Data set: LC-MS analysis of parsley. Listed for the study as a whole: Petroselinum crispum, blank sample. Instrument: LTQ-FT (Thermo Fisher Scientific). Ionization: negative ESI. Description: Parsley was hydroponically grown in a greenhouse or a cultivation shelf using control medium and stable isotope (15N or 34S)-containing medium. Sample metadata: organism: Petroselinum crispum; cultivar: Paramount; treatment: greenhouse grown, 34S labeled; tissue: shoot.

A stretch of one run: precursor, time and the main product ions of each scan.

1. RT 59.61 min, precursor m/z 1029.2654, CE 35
mass | Height [%]
---: | ---:
985.2806 | 100
650.0039 | 18
920.8214 | 14
315.7164 | 11
625.1978 | 7
581.3072 | 6
647.0497 | 6
334.8287 | 6
526.1354 | 5
964.4364 | 5
647.5430 | 5
738.2524 | 5
729.1055 | 5
292.1934 | 5
613.6497 | 5
415.8272 | 5
964.1342 | 5
692.9987 | 5
986.0071 | 4
801.3893 | 4
415.7741 | 4
624.2803 | 4
314.3616 | 4
695.8641 | 4
919.8890 | 4
696.2074 | 4
800.9299 | 4
801.2650 | 4

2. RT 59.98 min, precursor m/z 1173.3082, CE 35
mass | Height [%]
---: | ---:
1129.3236 | 100
649.9956 | 18
334.8512 | 8
1104.9841 | 8
690.2543 | 3
682.2455 | 3
848.2681 | 3
848.4916 | 3
960.8309 | 3
1131.9355 | 2
526.0553 | 2
1121.7466 | 2
337.9405 | 2
929.8246 | 2
639.2351 | 2
477.3469 | 2
950.0428 | 2
948.9338 | 2
347.3378 | 2
959.5905 | 2
1120.6504 | 2
1131.7261 | 2
534.6941 | 2
1119.4246 | 2
959.0974 | 2
1096.4227 | 2
480.2332 | 2
949.1260 | 2

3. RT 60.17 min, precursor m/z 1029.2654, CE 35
mass | Height [%]
---: | ---:
985.2797 | 100
986.2795 | 36
315.7122 | 6
334.8490 | 5
1023.3138 | 5
669.7859 | 5
954.6622 | 4
969.2187 | 4
493.7307 | 4
465.4178 | 3
954.4998 | 3
388.8927 | 3
946.2887 | 3
953.8611 | 3
985.6176 | 3
948.0562 | 3
493.5682 | 3
982.5021 | 3
334.9009 | 3
809.4690 | 3
885.9344 | 3
947.0074 | 3
985.9329 | 2
1007.8243 | 2
969.6743 | 2
352.3841 | 2
983.7205 | 2
312.7058 | 2

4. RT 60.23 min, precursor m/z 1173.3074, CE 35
mass | Height [%]
---: | ---:
1130.3245 | 100
315.7034 | 57
1104.9138 | 55
789.2404 | 43
1004.4673 | 37
327.7644 | 34
1149.2341 | 31
334.8317 | 29
999.4104 | 26
731.4969 | 20
480.1575 | 16
429.7762 | 16
574.2252 | 15
690.3074 | 14
582.1973 | 14
1105.4316 | 13
380.3212 | 12
415.3819 | 12
478.2505 | 12
526.3948 | 12
573.7837 | 12
381.2701 | 12
380.4576 | 12
381.2278 | 11

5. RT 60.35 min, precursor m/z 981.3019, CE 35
mass | Height [%]
---: | ---:
650.0055 | 100
789.2912 | 43
315.7191 | 34
460.4282 | 29
387.8566 | 25
959.4623 | 21
441.9649 | 16
303.7052 | 16
392.2870 | 16
612.0278 | 14
650.2868 | 14
585.0419 | 14
650.2437 | 13
881.7509 | 13
387.9824 | 13
526.1207 | 13
409.7842 | 12
817.4184 | 12
526.4295 | 11
611.8876 | 11
817.9439 | 11
303.7432 | 10
881.2214 | 10

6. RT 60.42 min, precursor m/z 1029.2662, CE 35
mass | Height [%]
---: | ---:
985.2795 | 100
649.9870 | 26
334.8399 | 22
986.3484 | 6
659.6249 | 6
480.7915 | 6
615.9388 | 6
680.7032 | 5
677.7939 | 5
616.2323 | 5
483.5917 | 5
909.5739 | 5
660.1977 | 5
923.0517 | 5
526.1245 | 4
552.1323 | 4
721.4412 | 4
910.5479 | 4
721.2507 | 4

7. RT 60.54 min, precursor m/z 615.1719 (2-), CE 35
mass | Height [%]
---: | ---:
471.1299 | 100
469.1307 | 67
427.1403 | 43
650.0045 | 35
425.1463 | 22
513.1404 | 21
451.1237 | 19
509.1822 | 13
334.8511 | 11
920.8118 | 11
581.5518 | 9
325.0913 | 9
349.0931 | 8
553.1732 | 8
307.0813 | 8
469.1672 | 8
190.5197 | 8
251.7856 | 6
850.2939 | 5
480.3190 | 5
1079.5105 | 5
552.5134 | 5
933.6268 | 5
691.1916 | 5
868.4333 | 5
168.1735 | 4
552.4870 | 4
526.0743 | 4

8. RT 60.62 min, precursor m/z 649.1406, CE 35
mass | Height [%]
---: | ---:
605.1505 | 100
334.8481 | 45
315.7176 | 35
580.1230 | 22
580.5498 | 18
581.2347 | 18
505.0670 | 17
307.2781 | 17
333.3147 | 16
295.2533 | 15
295.3065 | 15
519.2032 | 14
617.9367 | 14
510.6591 | 14
519.2415 | 14
569.4357 | 14
477.4850 | 13
569.5248 | 13
217.0494 | 13
212.0515 | 13
458.0494 | 13
212.0092 | 13
504.8519 | 13
212.0637 | 12
526.3852 | 12
510.7896 | 12
227.2632 | 12
220.7757 | 11

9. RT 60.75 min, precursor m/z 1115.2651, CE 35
mass | Height [%]
---: | ---:
1028.2931 | 100
1027.2880 | 30
1072.2839 | 25
1071.2770 | 9
367.1039 | 3
864.2447 | 2
1029.3252 | 2
986.2890 | 2
660.1779 | 1
1030.2350 | 1
659.1792 | 1

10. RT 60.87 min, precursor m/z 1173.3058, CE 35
mass | Height [%]
---: | ---:
1129.3213 | 100
334.8663 | 40
1104.9934 | 39
789.2956 | 33
510.2159 | 25
466.1512 | 24
849.6097 | 23
532.8107 | 23
526.1803 | 19
983.1771 | 17
983.7708 | 16
690.1359 | 16
1103.4673 | 15
718.4962 | 15
1119.6084 | 14
582.2877 | 14
789.1489 | 14
655.9149 | 13
1119.3191 | 13
526.2737 | 13
1120.5931 | 13
581.8082 | 12
736.5784 | 12
524.8798 | 12
326.6802 | 11
1128.6522 | 11
524.6455 | 11
1118.9609 | 11

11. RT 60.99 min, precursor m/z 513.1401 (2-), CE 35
mass | Height [%]
---: | ---:
349.0926 | 100
367.1038 | 46
649.9988 | 22
291.0669 | 17
163.0400 | 13
469.1505 | 12
881.2552 | 10
325.0920 | 10
771.2145 | 8
581.5536 | 7
789.2642 | 7
334.8612 | 6
211.0763 | 6
181.3027 | 4
798.0342 | 4
851.3391 | 4
611.5797 | 4
381.0522 | 3
356.5132 | 3
386.8899 | 3
974.0270 | 3
349.0386 | 3
349.1944 | 3
400.7985 | 3
218.4090 | 3
850.5691 | 3
197.8166 | 3
849.4766 | 3

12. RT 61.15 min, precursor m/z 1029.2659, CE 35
mass | Height [%]
---: | ---:
985.2806 | 100
334.8626 | 35
441.9753 | 29
526.1273 | 17
838.8278 | 16
581.5052 | 15
839.1322 | 15
736.5214 | 15
581.1393 | 15
765.2708 | 13
580.9875 | 13
765.5276 | 13
984.8265 | 13
736.3702 | 13
543.2685 | 12
399.0851 | 12
764.8902 | 11
832.4974 | 11
765.8306 | 11
307.8360 | 10
613.6865 | 10
613.7197 | 10
890.5555 | 10
890.6825 | 10
307.7111 | 10
307.7356 | 10
832.8786 | 9
307.7843 | 9

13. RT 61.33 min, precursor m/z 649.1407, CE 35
mass | Height [%]
---: | ---:
605.1502 | 100
581.5944 | 22
219.2421 | 19
334.8560 | 18
315.7217 | 16
381.0804 | 15
381.0442 | 15
334.8388 | 15
480.4144 | 14
552.0460 | 14
635.2231 | 13
619.4724 | 13
452.4032 | 12
452.5460 | 12
480.3312 | 12
315.7054 | 11
387.1237 | 11
219.2321 | 10
637.1537 | 10
279.0931 | 10
387.0130 | 10
619.5469 | 10
645.2390 | 10
358.0283 | 9
358.1969 | 9

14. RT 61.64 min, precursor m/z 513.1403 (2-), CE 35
mass | Height [%]
---: | ---:
367.1035 | 100
349.0930 | 98
291.0665 | 42
881.2538 | 25
163.0403 | 17
469.1507 | 12
659.1788 | 12
368.1068 | 9
334.8571 | 9
882.2499 | 9
863.2383 | 9
789.2906 | 8
460.4263 | 7
187.0399 | 6
325.0924 | 6
315.7259 | 5
953.2820 | 5
457.7405 | 5
251.1380 | 4
581.7189 | 4
419.8727 | 3
613.7025 | 3
442.0698 | 3
254.4410 | 3
349.4039 | 3
366.7288 | 3
367.9758 | 3
688.9603 | 3

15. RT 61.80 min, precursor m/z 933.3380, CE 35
mass | Height [%]
---: | ---:
650.0057 | 100
889.3590 | 94
526.1474 | 32
441.8682 | 29
447.9647 | 26
454.1504 | 26
464.0730 | 22
402.1365 | 22
719.6405 | 21
497.0620 | 21
888.1949 | 19
409.3016 | 19
720.2097 | 18
330.0471 | 18

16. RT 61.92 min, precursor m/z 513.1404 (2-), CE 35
mass | Height [%]
---: | ---:
349.0930 | 100
649.9958 | 19
367.1042 | 16
163.0400 | 15
315.7158 | 13
469.1459 | 10
613.9883 | 6
996.9279 | 6
551.7874 | 5
406.5124 | 5
367.8079 | 5
581.3586 | 5
736.9809 | 5
946.8851 | 5
1007.3995 | 5
170.6847 | 5
555.5960 | 4
502.0193 | 4
367.7158 | 4
798.9531 | 4
163.0518 | 4
552.4441 | 4
434.0621 | 4
736.5328 | 4
737.1009 | 4
525.9317 | 4
551.9470 | 4
555.2548 | 4

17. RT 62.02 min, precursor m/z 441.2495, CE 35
mass | Height [%]
---: | ---:
381.0386 | 100
433.2590 | 97
334.8402 | 87
312.7929 | 66
174.1131 | 64
388.8068 | 62
120.0026 | 62
191.1206 | 59
138.0476 | 56
276.2567 | 55
307.9973 | 53
174.1508 | 52
312.8321 | 52
388.8355 | 51
276.1738 | 51
174.1582 | 49
190.7733 | 48
269.1342 | 45
307.9727 | 45
431.3779 | 44
174.1305 | 44
308.1214 | 44
269.0892 | 43
336.4168 | 41
307.9056 | 41

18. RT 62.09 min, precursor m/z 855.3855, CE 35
mass | Height [%]
---: | ---:
650.0020 | 100
729.9920 | 28
383.4093 | 25
581.7846 | 19
471.9504 | 18
362.7543 | 17
362.8437 | 16
714.6417 | 16
654.2554 | 15
714.0215 | 15
463.7368 | 14
383.3156 | 14
624.6287 | 13
362.8695 | 13
803.2988 | 13
377.2909 | 13
680.0062 | 13
552.6107 | 13
480.3440 | 12
526.1162 | 12
411.9550 | 12
364.7057 | 12
409.2468 | 12
243.1880 | 12
581.9501 | 12
643.7975 | 12
472.1948 | 11
532.9822 | 11

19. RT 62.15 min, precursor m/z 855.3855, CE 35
mass | Height [%]
---: | ---:
650.0107 | 100
789.2985 | 33
351.8987 | 20
756.9719 | 18
628.4486 | 15
521.7326 | 15
521.6927 | 14
853.4988 | 13
743.4863 | 13
698.6760 | 12
292.9311 | 12
292.7895 | 12
292.8883 | 12
552.4312 | 12
351.7152 | 12
757.1205 | 12
292.8050 | 12
742.7806 | 11
414.0454 | 11
413.9731 | 11
817.5188 | 11
613.9932 | 11
843.1458 | 10
843.4456 | 10
292.8251 | 9
284.8738 | 9
351.7606 | 9
831.2167 | 9

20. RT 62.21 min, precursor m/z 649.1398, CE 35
mass | Height [%]
---: | ---:
605.1537 | 100
581.5623 | 60
526.2138 | 55
480.4202 | 42
502.2625 | 22
381.0522 | 21
398.8288 | 15
604.9760 | 14
604.8168 | 14
425.4992 | 13
318.2952 | 13
364.6820 | 13
472.8046 | 13
398.6692 | 13
166.8187 | 13
265.9722 | 12
425.7200 | 12
502.0859 | 12
604.5891 | 12
526.2921 | 12
434.8039 | 12
526.0593 | 11
545.2413 | 11
318.1930 | 11
166.7958 | 10

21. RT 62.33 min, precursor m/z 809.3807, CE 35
mass | Height [%]
---: | ---:
649.9966 | 100
789.2668 | 44
559.1862 | 39
599.6653 | 18
441.8916 | 18
758.0630 | 17
738.0067 | 16
403.1911 | 15
758.2619 | 15
583.1875 | 13
449.8584 | 13
522.6387 | 13
250.9503 | 12
324.9332 | 12
448.3431 | 12
536.8382 | 12
250.8999 | 11
650.1342 | 11
511.5590 | 11
248.2127 | 11
801.6033 | 11
649.8711 | 11
334.6760 | 11
522.8456 | 11
450.0376 | 11
403.3787 | 11
559.2556 | 11
334.7073 | 11

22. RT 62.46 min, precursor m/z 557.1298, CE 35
mass | Height [%]
---: | ---:
513.1406 | 100
539.2527 | 5
497.2398 | 5
315.7274 | 3
409.4485 | 2
472.0417 | 2
257.9471 | 2
525.2109 | 2
334.9702 | 2
335.1446 | 2
510.8516 | 2
513.3770 | 2
470.2648 | 2
526.0754 | 2
511.9596 | 2
470.3982 | 1
222.9717 | 1
526.1492 | 1
257.9132 | 1
257.8182 | 1
480.3823 | 1
470.3204 | 1
523.7304 | 1
361.9795 | 1
443.2855 | 1
194.1803 | 1
509.5985 | 1
184.7748 | 1

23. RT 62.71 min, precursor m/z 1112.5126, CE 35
mass | Height [%]
---: | ---:
839.4186 | 100
1094.5081 | 46
983.4759 | 27
838.4267 | 18
1093.5146 | 9
982.4795 | 4
837.4244 | 4
1019.4725 | 3
1068.5344 | 3
821.4035 | 3
1076.5010 | 3
650.0036 | 3
926.4651 | 2
1050.5044 | 2
789.2928 | 2
939.4874 | 2
480.4608 | 1
1104.9818 | 1
965.4723 | 1

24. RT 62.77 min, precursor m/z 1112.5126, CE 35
mass | Height [%]
---: | ---:
839.4187 | 100
1094.5088 | 44
983.4753 | 27
840.4213 | 26
1095.5123 | 15
984.4792 | 7
1019.4789 | 4
1076.4910 | 4
650.0244 | 4
821.4193 | 4
1068.5344 | 3
1105.0178 | 3
850.0101 | 2
926.4682 | 2
1050.5126 | 2
1077.4758 | 2
950.4749 | 1
837.4157 | 1
1051.5291 | 1
839.6606 | 1

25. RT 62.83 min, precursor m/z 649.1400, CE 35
mass | Height [%]
---: | ---:
315.7166 | 100
325.8877 | 85
610.9548 | 82
646.0651 | 76
442.0737 | 75
263.0913 | 74
513.3625 | 73
263.0959 | 73
480.3549 | 69
566.5959 | 66
197.9929 | 63
386.1271 | 58
388.1482 | 55
610.7702 | 53
573.7703 | 52
388.3170 | 51
310.0095 | 51
409.1731 | 51
573.5262 | 50
611.0169 | 49
310.1203 | 49
386.2117 | 48
441.8024 | 48
388.2408 | 47
610.8663 | 47
297.2784 | 46
442.1263 | 45
198.0158 | 43

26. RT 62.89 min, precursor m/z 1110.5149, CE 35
mass | Height [%]
---: | ---:
837.4211 | 100
1092.5039 | 40
649.9991 | 38
981.4807 | 31
1104.9701 | 18
849.9899 | 16
509.8910 | 10
704.6976 | 8
594.1745 | 7
359.0176 | 6
460.3717 | 6
746.0806 | 6
982.0746 | 6
356.3911 | 6
621.9702 | 5
614.3279 | 5
594.2623 | 5
613.4532 | 5
621.7162 | 5
613.6068 | 5
947.2570 | 5
857.1619 | 4
837.6489 | 4
460.1420 | 4
704.5742 | 4
868.1912 | 4
460.4253 | 4

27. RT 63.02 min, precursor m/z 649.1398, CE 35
mass | Height [%]
---: | ---:
605.1556 | 100
581.5817 | 34
315.7239 | 28
394.6541 | 27
325.8371 | 15
581.5162 | 15
614.0727 | 15
409.2206 | 14
191.1930 | 14
427.1194 | 13
430.4984 | 13
613.8194 | 12
272.9620 | 12
443.7433 | 12
631.6407 | 11
558.1929 | 11
605.2679 | 11
443.6504 | 11
272.9132 | 10
552.3047 | 10
441.8995 | 10
272.8338 | 10
427.1531 | 10
325.7864 | 10
430.3568 | 9
272.9455 | 9
325.8568 | 9

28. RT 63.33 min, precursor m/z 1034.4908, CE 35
mass | Height [%]
---: | ---:
1016.4860 | 100
972.4611 | 62
308.0725 | 38
998.4739 | 34
905.4478 | 18
954.4568 | 12
315.7150 | 11
789.2731 | 10
980.4552 | 10
1017.4968 | 6
545.9246 | 6
761.4032 | 5
276.2535 | 5
954.7194 | 4
973.3990 | 4
997.3455 | 4
555.3413 | 4
360.0258 | 3
581.0185 | 3
998.2408 | 3
581.3342 | 3
606.6932 | 3
606.9821 | 3
490.2940 | 3
490.2216 | 3
359.8499 | 3
955.0062 | 3
334.8203 | 3

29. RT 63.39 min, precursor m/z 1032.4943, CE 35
mass | Height [%]
---: | ---:
789.2556 | 100
361.2438 | 97
613.9109 | 82
356.4383 | 81
424.9962 | 79
721.8672 | 77
553.3604 | 65
788.7150 | 60
574.7549 | 59
996.4642 | 56
526.2612 | 56
920.7954 | 56
553.2793 | 54
552.6489 | 54
920.6509 | 53
479.8320 | 51
562.3141 | 50
721.7906 | 50
479.7680 | 50
623.7471 | 50
789.0099 | 47
480.0306 | 47
561.8183 | 47
552.2929 | 45
623.5680 | 44
356.4018 | 44
824.7658 | 40
380.1122 | 40

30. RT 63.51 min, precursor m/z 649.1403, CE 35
mass | Height [%]
---: | ---:
606.1566 | 100
206.2229 | 31
271.0983 | 21
525.1558 | 19
581.7866 | 19
418.5099 | 18
441.6529 | 18
380.8160 | 18
615.0547 | 16
271.0753 | 16
606.0038 | 16
441.5300 | 16
380.9037 | 16
410.3264 | 16
614.8851 | 15
581.8410 | 15
418.7587 | 14
396.4785 | 14
605.8745 | 14
396.6600 | 14
431.1340 | 13
410.3671 | 13

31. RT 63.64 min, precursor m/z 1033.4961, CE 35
mass | Height [%]
---: | ---:
920.8507 | 100
381.0326 | 96
315.7173 | 95
441.9956 | 86
613.8652 | 80
334.8640 | 71
381.1063 | 63
1018.6864 | 59
872.4817 | 58
934.8044 | 57
1018.9862 | 55
535.1289 | 54
1020.1575 | 49
470.9586 | 48
525.9507 | 46
546.4861 | 46
291.3292 | 44
471.0600 | 43
589.1016 | 43
1018.3348 | 43
921.1859 | 43
934.1680 | 42
546.3536 | 42
613.5037 | 42
449.5435 | 42
545.8250 | 42
534.8315 | 41
379.4693 | 40

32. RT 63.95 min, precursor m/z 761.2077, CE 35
mass | Height [%]
---: | ---:
573.1774 | 100
571.1830 | 94
615.1818 | 81
427.1402 | 56
617.1675 | 46
655.2211 | 33
509.1828 | 25
717.2223 | 22
469.1525 | 15
409.1288 | 11
659.1749 | 8
502.2702 | 8
451.1441 | 8
381.0370 | 7
315.7133 | 5
236.7687 | 5
270.2460 | 4
486.2858 | 4
242.0020 | 4
613.7770 | 4
496.0963 | 4
321.9791 | 4
593.7559 | 4
575.3858 | 4
255.1840 | 4
214.2035 | 4
575.5593 | 3
656.3821 | 3

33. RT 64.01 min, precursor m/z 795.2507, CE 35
mass | Height [%]
---: | ---:
751.2623 | 100
526.1550 | 56
736.6687 | 46
650.0145 | 41
381.0390 | 40
480.3967 | 36
690.5534 | 36
409.2595 | 28
356.4247 | 27
381.0079 | 25
238.7684 | 25
379.6954 | 21
351.3425 | 20
453.1545 | 18
454.0739 | 18
275.8127 | 17
405.9624 | 17
652.6843 | 16
232.0109 | 16
646.6469 | 16
492.0768 | 16
523.4638 | 16
275.9082 | 16
275.8531 | 15
653.0211 | 15
485.9550 | 15
652.8948 | 14
491.9582 | 14

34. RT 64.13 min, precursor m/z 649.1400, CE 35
mass | Height [%]
---: | ---:
605.1534 | 100
381.0298 | 39
315.7119 | 26
532.2630 | 15
212.8895 | 15
266.9027 | 15
460.4172 | 14
407.4067 | 14
460.3362 | 14
424.7216 | 13
532.8205 | 13
430.2950 | 12
235.9924 | 12
173.9268 | 11
173.9372 | 10
179.2232 | 10
407.2689 | 10
423.0894 | 10
621.6622 | 10
532.4411 | 10
613.9952 | 10
231.2243 | 9
430.2271 | 9
212.9063 | 9
423.0489 | 9
422.9172 | 9
613.7509 | 9
422.9707 | 9

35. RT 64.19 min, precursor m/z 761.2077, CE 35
mass | Height [%]
---: | ---:
571.1815 | 100
573.1777 | 97
615.1790 | 82
427.1408 | 57
617.1693 | 52
574.1824 | 41
572.1855 | 28
655.2205 | 27
616.1857 | 26
381.0374 | 23
618.1716 | 17
509.1798 | 17
717.2203 | 17
425.0099 | 14
517.9882 | 12
656.2168 | 12
571.8627 | 8
570.0219 | 8
350.4020 | 7
302.9543 | 7
359.8438 | 6
394.7698 | 6
253.7920 | 6
573.5196 | 6
350.2853 | 6
442.2318 | 6
256.9300 | 6
655.9062 | 6

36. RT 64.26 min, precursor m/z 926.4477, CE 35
mass | Height [%]
---: | ---:
839.4189 | 100
327.1548 | 90
821.4094 | 63
840.4214 | 59
908.4413 | 56
822.4122 | 38
909.4434 | 29
882.4631 | 24
310.1284 | 19
545.2352 | 14
563.2452 | 13
883.4666 | 12
328.1586 | 12
309.1445 | 11
865.4348 | 11
795.4327 | 9
589.2243 | 8
866.4344 | 7
694.2685 | 5
796.4290 | 4
353.1344 | 4
564.2484 | 4
291.1713 | 4
712.3922 | 4
590.2265 | 4
778.3998 | 3
676.2562 | 3
779.4072 | 3

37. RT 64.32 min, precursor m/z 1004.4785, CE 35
mass | Height [%]
---: | ---:
308.0725 | 100
409.2557 | 20
986.4800 | 13
920.7935 | 11
849.9964 | 9
643.8919 | 9
942.4875 | 8
736.5405 | 6
325.2552 | 5
892.7855 | 5
384.7949 | 5
399.7258 | 4
307.8594 | 4
892.4930 | 4
412.8509 | 4
409.1433 | 4
526.4000 | 4
409.1979 | 4
308.2140 | 4
325.1898 | 3
737.0034 | 3
409.4053 | 3
891.4150 | 3
690.1666 | 3
352.8891 | 3

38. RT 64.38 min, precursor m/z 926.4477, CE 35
mass | Height [%]
---: | ---:
839.4218 | 100
908.4426 | 53
327.1549 | 52
821.4108 | 48
840.4250 | 29
909.4451 | 18
882.4641 | 17
563.2458 | 17
545.2352 | 16
822.4142 | 13
310.1286 | 11
589.2263 | 11
865.4364 | 10
838.4303 | 8
926.4603 | 8
795.4330 | 7
694.2678 | 6
676.2581 | 5
712.3920 | 5
546.2132 | 5
328.1586 | 4
907.4509 | 4
883.4700 | 4
571.2148 | 4
820.4158 | 4
778.4049 | 3
866.4393 | 3
650.2789 | 3

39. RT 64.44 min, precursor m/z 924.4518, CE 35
mass | Height [%]
---: | ---:
837.4214 | 100
325.1588 | 97
315.7237 | 90
789.2997 | 82
381.0419 | 77
746.4502 | 57
534.4075 | 54
719.4575 | 47
804.3150 | 39
826.6276 | 39
414.7541 | 38
346.7054 | 38
748.6187 | 35
402.4628 | 34
439.3468 | 34
499.8426 | 33
384.2373 | 33
746.0659 | 33
282.7373 | 32
867.7650 | 32
825.5593 | 31
585.6016 | 30
441.9362 | 30
380.4353 | 30
804.6822 | 30
748.1632 | 30
593.3303 | 29
240.8747 | 29

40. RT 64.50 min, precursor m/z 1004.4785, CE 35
mass | Height [%]
---: | ---:
308.0717 | 100
381.0455 | 53
986.4658 | 52
789.2828 | 44
850.0093 | 39
315.7227 | 32
383.3888 | 29
717.0865 | 26
487.8537 | 23
506.7484 | 23
409.2847 | 22
342.0223 | 22
891.9219 | 21
409.2574 | 20
606.3598 | 20
360.2746 | 19
360.3373 | 19
931.1968 | 18
434.8806 | 17
406.9347 | 17
916.3844 | 16
931.4942 | 16
613.4853 | 16
360.3221 | 16
342.0557 | 15
406.8008 | 15
488.0782 | 15
613.4287 | 15

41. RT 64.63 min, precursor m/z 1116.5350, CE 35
mass | Height [%]
---: | ---:
1029.5052 | 100
1011.4954 | 81
1098.5298 | 56
1028.5134 | 20
1010.4974 | 19
1072.5698 | 18
1097.5284 | 17
985.5098 | 11
1105.0115 | 11
707.2909 | 10
315.7260 | 10
789.3024 | 9
1055.5217 | 9
327.1555 | 9
725.3047 | 8
381.0423 | 8
1056.3224 | 5
976.4037 | 5
930.4920 | 5
613.5021 | 4
1054.4912 | 4
1013.3224 | 4
985.7657 | 4
1000.5480 | 4
305.7176 | 4
1000.8276 | 4
975.7535 | 4
552.2755 | 3

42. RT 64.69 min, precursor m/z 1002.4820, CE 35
mass | Height [%]
---: | ---:
381.0564 | 100
920.8537 | 96
409.2795 | 86
789.3154 | 83
315.7319 | 78
581.6379 | 75
425.0250 | 73
268.1179 | 53
618.2839 | 40
920.1688 | 38
781.5272 | 37
581.8808 | 35
381.1059 | 30
552.3748 | 28
649.7108 | 27
459.0792 | 27
409.2219 | 26
455.8404 | 26
808.5949 | 25
613.7719 | 25
509.7567 | 24
425.0823 | 24
455.9079 | 23

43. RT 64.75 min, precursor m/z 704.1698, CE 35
mass | Height [%]
---: | ---:
659.1776 | 100
660.1812 | 18
315.7275 | 10
502.2943 | 7
409.2753 | 4
658.5697 | 4
381.0576 | 4
502.4218 | 4
659.8466 | 3
463.4374 | 3
463.1296 | 3
614.0084 | 3
492.6979 | 3
539.9916 | 3
690.5244 | 3
526.0596 | 3
192.1969 | 3
318.3496 | 2
581.4776 | 2
649.7001 | 2
297.6905 | 2
660.5634 | 2
580.8445 | 2
526.1373 | 2

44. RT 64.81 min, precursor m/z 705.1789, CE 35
mass | Height [%]
---: | ---:
660.1825 | 100
661.1918 | 52
409.2642 | 11
502.2780 | 10
334.8478 | 6
240.2285 | 5
526.2197 | 5
381.0287 | 5
381.0501 | 4
501.3684 | 4
293.7009 | 3
456.7324 | 3
456.7935 | 3
480.0467 | 3
258.1655 | 3
613.1100 | 3
553.6198 | 3
501.7471 | 3
334.8877 | 3
646.8556 | 3
243.7983 | 3
457.4444 | 3
457.2653 | 3
403.7124 | 3
454.8737 | 3
363.6596 | 3
581.3335 | 3
659.7624 | 3

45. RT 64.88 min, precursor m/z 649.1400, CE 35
mass | Height [%]
---: | ---:
605.1531 | 100
409.2629 | 25
381.0408 | 21
502.2796 | 19
180.9099 | 10
312.3828 | 9
197.8529 | 7
266.1370 | 7
523.2632 | 6
552.6217 | 6
535.7258 | 6
612.0615 | 6
363.9363 | 5
455.7416 | 5
426.1400 | 5
409.0102 | 5
197.8795 | 5
409.1015 | 5
409.0696 | 4
502.1062 | 4
497.6724 | 4
612.6858 | 4
535.4645 | 4
535.5897 | 4
212.2180 | 4
455.5061 | 4
266.0906 | 4
393.1427 | 4

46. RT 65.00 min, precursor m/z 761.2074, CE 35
mass | Height [%]
---: | ---:
573.1777 | 100
571.1824 | 93
615.1793 | 91
427.1400 | 57
617.1652 | 55
655.2178 | 37
509.1810 | 19
469.1505 | 14
409.2855 | 12
502.3010 | 10
315.7312 | 10
471.1320 | 9
699.2167 | 8
230.2225 | 8
503.2288 | 7
451.1407 | 7
571.5079 | 7
413.7860 | 7
441.9838 | 6
570.8643 | 6
258.9467 | 5
756.8788 | 5
270.9721 | 5
612.3981 | 5
230.1732 | 5
571.0948 | 5
655.3320 | 5
306.8608 | 5

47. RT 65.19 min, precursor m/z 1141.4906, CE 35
mass | Height [%]
---: | ---:
868.3975 | 100
1123.4868 | 47
1012.4553 | 34
867.4011 | 22
808.3772 | 19
1122.4911 | 13
1081.4731 | 12
1048.4756 | 7
381.0453 | 7
849.9856 | 6
1011.4845 | 5
920.8229 | 5
1063.4468 | 5
394.6505 | 5
866.4182 | 5
910.7686 | 4
708.5142 | 4
1079.5178 | 3
552.2266 | 3
1133.0472 | 3
1033.9500 | 3
955.4755 | 2
926.8348 | 2
581.4738 | 2
870.9123 | 2
807.4033 | 2
1121.8521 | 2
954.1227 | 2

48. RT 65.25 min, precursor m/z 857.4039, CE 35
mass | Height [%]
---: | ---:
850.0034 | 100
381.0470 | 91
409.2548 | 68
653.1448 | 65
678.9025 | 54
376.6848 | 46
315.7169 | 44
502.2924 | 44
282.3249 | 43
840.1829 | 42
334.8694 | 41
649.2590 | 39
409.2872 | 39
675.6800 | 38
690.2984 | 37
366.3096 | 36
477.1393 | 36
678.6096 | 35
653.2704 | 35
527.7908 | 34
367.1646 | 34
610.4912 | 34
230.2173 | 34
300.1361 | 34
528.4962 | 34
456.0512 | 33
504.4947 | 33
367.1017 | 32

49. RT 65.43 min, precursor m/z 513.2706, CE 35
mass | Height [%]
---: | ---:
349.0926 | 100
409.2758 | 43
469.1524 | 31
381.0502 | 30
350.4131 | 18
139.0293 | 18
502.2984 | 15
166.8670 | 12
413.4054 | 11
474.1993 | 10
502.3774 | 9
502.4524 | 9
480.3537 | 9
353.9062 | 9
166.8581 | 9
342.1443 | 8
432.7841 | 8
349.2553 | 8
455.8713 | 8
474.3044 | 8
371.9337 | 8
353.9898 | 8
432.7196 | 8
478.5759 | 7
354.0479 | 7
409.1322 | 7

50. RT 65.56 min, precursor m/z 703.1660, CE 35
mass | Height [%]
---: | ---:
659.1785 | 100
451.1420 | 4
526.2281 | 3
409.2853 | 2
248.9145 | 2
407.7168 | 2
409.2540 | 1
656.0749 | 1
414.7534 | 1
387.9694 | 1
678.9581 | 1
613.5397 | 1
660.9001 | 1
409.1461 | 1
659.4505 | 1
414.9788 | 1
657.1766 | 1
649.7969 | 1
525.9677 | 1

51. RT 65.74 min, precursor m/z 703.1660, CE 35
mass | Height [%]
---: | ---:
659.1785 | 100
660.1813 | 45
381.0328 | 19
315.7154 | 12
276.2490 | 11
424.9993 | 10
409.2548 | 8
485.9432 | 7
255.9514 | 6
613.6713 | 6
323.8051 | 5
376.1751 | 5
199.0463 | 5
511.5663 | 5
503.8284 | 5
376.3533 | 4
526.0265 | 4
255.8920 | 4
503.7656 | 4
275.3108 | 4
551.9119 | 4
457.6529 | 4
660.0333 | 4
658.2722 | 4
680.1469 | 4
323.7337 | 4
207.1836 | 3
275.2917 | 3
